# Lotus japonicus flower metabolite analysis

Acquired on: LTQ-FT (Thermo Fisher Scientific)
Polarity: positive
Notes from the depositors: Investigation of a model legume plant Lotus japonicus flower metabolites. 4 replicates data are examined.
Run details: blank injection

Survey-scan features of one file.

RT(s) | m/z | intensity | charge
414 | 324.205 | 1.2e4 | -
415 | 246.168 | 1.8e4 | -
418 | 324.207 | 1.3e4 | -
419 | 295.262 | 5.0e3 | -
420 | 296.271 | 7.1e3 | -
420 | 437.346 | 8.7e3 | -
421 | 392.288 | 5.0e3 | -
423 | 436.342 | 2.8e4 | -
424 | 391.284 | 1.7e4 | -
427 | 224.186 | 2.1e4 | -
427 | 280.248 | 8.1e3 | -
427 | 271.277 | 3.6e4 | -
430 | 295.262 | 4.1e3 | -
436 | 252.217 | 1.1e5 | -
436 | 324.207 | 9.9e3 | -
436 | 296.270 | 9.2e3 | -
440 | 208.193 | 1.8e4 | -
442 | 207.159 | 4.0e4 | -
450 | 271.189 | 1.8e4 | -
453 | 208.191 | 2.5e4 | -
453 | 296.271 | 1.2e4 | -
463 | 207.159 | 2.4e4 | -
464 | 279.159 | 6.1e3 | -
465 | 464.374 | 5.5e3 | -
472 | 238.200 | 1.1e4 | -
490 | 324.219 | 1.1e4 | -
492 | 271.188 | 1.8e4 | -
493 | 208.192 | 1.7e4 | -
493 | 243.243 | 5.8e3 | -
500 | 250.209 | 1.7e4 | -
504 | 324.207 | 7.9e3 | -
506 | 246.169 | 1.7e4 | -
511 | 296.271 | 4.2e3 | -
512 | 271.186 | 2.1e4 | -
516 | 271.273 | 1.7e4 | -
519 | 271.274 | 2.1e4 | -
532 | 207.158 | 3.8e4 | -
543 | 229.144 | 1.2e4 | -
545 | 207.159 | 3.0e4 | -
551 | 207.160 | 3.0e4 | -
552 | 271.188 | 1.8e4 | -
555 | 246.169 | 1.9e4 | -
557 | 324.216 | 1.1e4 | -
558 | 324.207 | 1.3e4 | -
559 | 246.172 | 1.9e4 | -
564 | 207.159 | 2.9e4 | -
566 | 271.189 | 1.7e4 | -
571 | 207.157 | 3.3e4 | -
573 | 279.159 | 4.0e3 | -
576 | 324.209 | 1.2e4 | -
579 | 229.145 | 8.5e3 | -
584 | 250.209 | 1.6e4 | -
588 | 250.211 | 1.7e4 | -
594 | 208.189 | 1.7e4 | -
594 | 238.202 | 9.9e3 | -
595 | 218.139 | 1.6e4 | -
596 | 274.202 | 6.1e3 | -
596 | 243.243 | 7.3e3 | -
599 | 271.273 | 2.2e4 | -
602 | 229.142 | 1.3e4 | -
614 | 271.187 | 1.9e4 | -
614 | 246.171 | 1.8e4 | -
624 | 266.228 | 4.9e3 | -
631 | 306.262 | 6.6e3 | -
634 | 207.159 | 3.4e4 | -
634 | 324.218 | 8.5e3 | -
645 | 271.186 | 2.3e4 | -
647 | 238.204 | 1.3e4 | -
650 | 246.171 | 1.2e4 | -
652 | 249.201 | 7.7e4 | -
652 | 271.188 | 1.9e4 | -
670 | 271.188 | 1.7e4 | -
672 | 207.158 | 3.0e4 | -
674 | 324.206 | 1.0e4 | -
684 | 229.145 | 1.0e4 | -
688 | 271.273 | 2.1e4 | -
688 | 208.189 | 1.5e4 | -
690 | 324.218 | 1.2e4 | -
692 | 324.208 | 1.0e4 | -
696 | 246.170 | 1.5e4 | -
708 | 208.193 | 1.8e4 | -
710 | 271.186 | 2.4e4 | -
714 | 271.274 | 1.7e4 | -
720 | 246.169 | 9.9e3 | -
724 | 271.274 | 2.1e4 | -
725 | 207.159 | 3.3e4 | -
730 | 271.188 | 4.2e3 | -
738 | 464.374 | 4.5e3 | -
742 | 324.206 | 8.3e3 | -
745 | 295.261 | 3.3e4 | -
747 | 306.264 | 5.1e3 | -
747 | 207.159 | 7.5e3 | -
748 | 324.215 | 7.9e3 | -
749 | 224.184 | 1.0e5 | -
753 | 392.288 | 4.6e3 | -
755 | 324.206 | 9.0e3 | -
761 | 306.263 | 6.3e3 | -
764 | 271.187 | 2.1e4 | -
767 | 324.219 | 8.8e3 | -
768 | 229.144 | 1.1e4 | -
776 | 324.209 | 7.4e3 | -
778 | 271.189 | 1.9e4 | -
783 | 324.209 | 1.1e4 | -
784 | 207.158 | 3.7e4 | -
786 | 250.210 | 2.0e4 | -
787 | 207.161 | 3.6e4 | -
789 | 266.228 | 5.2e3 | -
800 | 207.159 | 3.2e4 | -
810 | 250.209 | 1.7e4 | -
816 | 207.160 | 3.2e4 | -
816 | 271.186 | 2.2e4 | -
819 | 306.266 | 6.4e3 | -
820 | 266.228 | 5.2e3 | -
820 | 250.209 | 1.7e4 | -
822 | 246.169 | 8.2e3 | -
823 | 207.158 | 3.7e4 | -
824 | 324.208 | 7.9e3 | -
828 | 279.161 | 4.3e3 | -
834 | 246.170 | 8.5e3 | -
835 | 324.215 | 1.1e4 | -
849 | 267.235 | 6.2e4 | -
860 | 243.243 | 4.2e3 | -
861 | 306.262 | 5.1e3 | -
863 | 225.188 | 1.4e4 | -
867 | 324.205 | 9.2e3 | -
868 | 324.216 | 9.9e3 | -
885 | 207.157 | 3.7e4 | -
888 | 271.272 | 1.6e4 | -
890 | 207.160 | 3.3e4 | -
890 | 271.189 | 1.6e4 | -
899 | 250.210 | 2.0e4 | -
907 | 296.272 | 6.2e3 | -
920 | 207.160 | 4.2e4 | -
921 | 306.264 | 5.5e3 | -
922 | 271.187 | 2.1e4 | -
922 | 294.259 | 1.2e4 | -
929 | 324.205 | 7.8e3 | -
930 | 225.188 | 1.8e4 | -
933 | 324.217 | 8.5e3 | -
937 | 266.228 | 5.4e3 | -
938 | 324.207 | 8.7e3 | -
950 | 271.186 | 2.5e4 | -
953 | 207.157 | 4.0e4 | -
954 | 253.221 | 1.4e4 | -
963 | 238.200 | 6.6e3 | -
963 | 323.298 | 5.0e3 | -
966 | 271.274 | 2.4e4 | -
968 | 266.228 | 4.9e3 | -
968 | 238.202 | 8.7e3 | -
969 | 240.180 | 1.1e4 | -
971 | 224.188 | 1.3e5 | -
972 | 306.264 | 5.9e3 | -
973 | 324.209 | 8.4e3 | -
975 | 324.217 | 8.6e3 | -
980 | 271.189 | 2.4e4 | -
983 | 207.159 | 4.1e4 | -
985 | 271.189 | 2.5e4 | -
988 | 207.158 | 3.0e4 | -
992 | 280.248 | 6.8e3 | -
995 | 324.205 | 8.0e3 | -
1004 | 207.157 | 3.3e4 | -
1014 | 296.272 | 9.8e3 | -
1014 | 324.207 | 7.5e3 | -
1019 | 250.211 | 1.8e4 | -
1024 | 217.104 | 2.7e4 | -
1024 | 271.186 | 2.3e4 | -
1026 | 306.264 | 7.3e3 | -
1028 | 207.160 | 3.3e4 | -
1029 | 217.103 | 4.1e4 | -
1030 | 207.160 | 4.3e4 | -
1031 | 224.185 | 1.3e5 | -
1032 | 250.209 | 1.4e4 | -
1034 | 240.180 | 9.2e4 | -
1035 | 280.231 | 7.5e3 | -
1041 | 207.158 | 4.3e4 | -
1042 | 240.180 | 1.2e5 | -
1042 | 212.149 | 1.7e4 | -
1042 | 271.189 | 2.3e4 | -
1042 | 268.212 | 4.1e3 | -
1043 | 213.016 | 4.0e4 | -
1045 | 217.105 | 6.8e4 | -
1046 | 240.180 | 1.3e5 | -
1046 | 212.149 | 1.9e4 | -
1047 | 241.185 | 4.4e4 | -
1052 | 250.209 | 1.2e4 | -
1055 | 217.103 | 4.9e4 | -
1062 | 212.151 | 7.6e4 | -
1064 | 324.209 | 9.8e3 | -
1070 | 253.219 | 1.2e4 | -
1070 | 324.209 | 7.5e3 | -
1073 | 266.228 | 5.0e3 | -
1078 | 294.259 | 1.3e4 | -
1079 | 271.188 | 2.2e4 | -
1080 | 610.185 | 7.5e3 | 1
1082 | 324.207 | 8.7e3 | -
1094 | 241.183 | 3.7e4 | -
1102 | 241.185 | 4.6e4 | -
1105 | 294.259 | 8.5e3 | -
1109 | 217.105 | 5.1e4 | -
1116 | 217.107 | 3.7e4 | -
